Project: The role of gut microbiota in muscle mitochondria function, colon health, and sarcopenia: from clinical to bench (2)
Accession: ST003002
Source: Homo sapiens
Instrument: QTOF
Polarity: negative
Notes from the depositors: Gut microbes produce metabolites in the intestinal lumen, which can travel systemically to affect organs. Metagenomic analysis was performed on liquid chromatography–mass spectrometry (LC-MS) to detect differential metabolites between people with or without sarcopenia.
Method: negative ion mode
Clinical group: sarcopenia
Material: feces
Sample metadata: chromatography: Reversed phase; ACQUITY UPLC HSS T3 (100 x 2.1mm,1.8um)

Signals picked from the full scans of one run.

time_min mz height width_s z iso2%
1.74 281.913 7.4e2 5 - -
1.74 204.960 3.7e2 5 - -
1.74 277.897 3.5e2 3 - -
1.74 288.930 3.1e2 4 - -
1.75 231.134 6.4e2 6 - -
1.75 197.068 5.7e2 4 - -
1.75 237.099 3.8e2 3 - -
1.75 316.150 3.4e2 4 - -
1.76 241.920 7.6e2 5 - -
1.76 243.917 4.9e2 6 - -
1.76 239.056 3.8e2 2 - -
1.76 267.937 2.6e2 4 - -
1.77 115.041 7.6e2 7 - -
1.77 161.082 5.9e2 4 - -
1.77 138.020 5.5e2 13 - -
1.77 555.158 3.5e2 4 - -
1.78 201.834 5.1e2 3 - -
1.79 145.862 4.5e2 39 - -
1.79 186.856 4.2e2 7 - -
1.80 522.202 3.2e2 5 - -
1.80 187.062 3.1e2 3 - -
1.80 149.918 2.5e2 3 - -
1.81 249.049 6.4e2 3 - -
1.81 254.975 5.3e2 3 - -
1.81 246.074 4.5e2 3 - -
1.81 300.990 4.1e2 2 - -
1.81 146.938 3.3e2 4 - -
1.81 267.943 2.6e2 4 - -
1.81 103.055 7.4e2 3 - -
1.81 284.020 7.3e2 4 - -
1.81 222.030 6.9e2 4 - -
1.81 324.913 4.2e2 2 - -
1.81 337.025 3.2e2 3 - -
1.82 460.217 6.5e2 3 - -
1.82 123.902 5.1e2 4 - -
1.82 143.071 5.0e2 3 - -
1.82 326.910 4.9e2 3 - -
1.82 202.072 4.6e2 5 - -
1.82 322.060 3.3e2 3 - -
1.83 358.135 6.3e2 5 - -
1.83 455.980 3.0e2 2 - -
1.84 420.003 9.3e2 4 - -
1.84 422.000 6.0e2 4 - -
1.84 355.160 5.9e2 9 - -
1.84 83.014 5.0e2 5 - -
1.84 203.886 4.6e2 37 - -
1.84 167.909 3.0e2 7 - -
1.85 159.066 1.1e3 4 - -
1.85 333.113 4.8e2 3 - -
1.85 184.884 3.9e2 7 - -
1.86 175.061 1.2e3 5 - -
1.86 165.041 8.2e2 5 - -
1.86 291.988 5.7e2 96 - -
1.86 225.087 4.3e2 3 - -
1.86 211.082 3.5e2 2 - -
1.86 121.923 2.9e2 7 - -
1.87 277.059 1.3e3 4 - -
1.87 365.946 9.9e2 3 - -
1.87 304.078 5.8e2 3 - -
1.87 367.944 5.6e2 3 - -
1.87 301.103 5.0e2 3 - -
1.87 279.056 4.4e2 2 - -
1.87 619.243 2.9e2 5 - -
1.88 173.082 1.1e3 4 - -
1.88 403.921 6.4e2 3 - -
1.88 401.924 5.3e2 3 - -
1.88 180.831 3.3e2 4 - -
1.89 152.036 5.7e2 4 - -
1.89 241.920 5.5e2 3 - -
1.89 166.866 3.2e2 4 - -
1.90 378.917 4.2e2 3 - -
1.90 201.124 3.0e2 3 - -
1.90 119.948 2.6e2 7 - -
1.91 240.051 5.6e2 6 - -
1.91 108.046 4.7e2 4 - -
1.91 124.891 4.0e2 32 - -
1.91 59.015 3.6e2 14 - -
1.92 185.875 3.0e2 2 - -
1.94 288.156 5.5e2 4 - -
1.95 396.126 6.6e2 3 - -
1.95 170.884 5.6e2 52 - -
1.95 173.045 3.9e2 3 - -
1.95 333.114 3.5e2 2 - -
1.96 379.159 6.0e2 5 - -
1.96 393.893 3.8e2 22 - -
1.96 214.880 3.8e2 11 - -
1.96 167.909 3.6e2 4 - -
1.96 90.986 2.8e2 2 - -
1.96 186.856 2.8e2 4 - -
1.97 187.861 7.7e2 43 - -
1.97 114.056 4.0e2 14 - -
1.97 227.904 3.5e2 20 - -
1.97 245.895 3.4e2 14 - -
1.98 122.894 1.3e3 69 - -
1.98 228.088 4.5e2 4 - -
1.99 223.846 6.0e2 28 - -
1.99 479.187 3.4e2 2 - -
1.99 208.930 2.4e2 5 - -
2.00 493.169 9.5e2 5 - -
2.00 520.187 8.2e2 6 - -
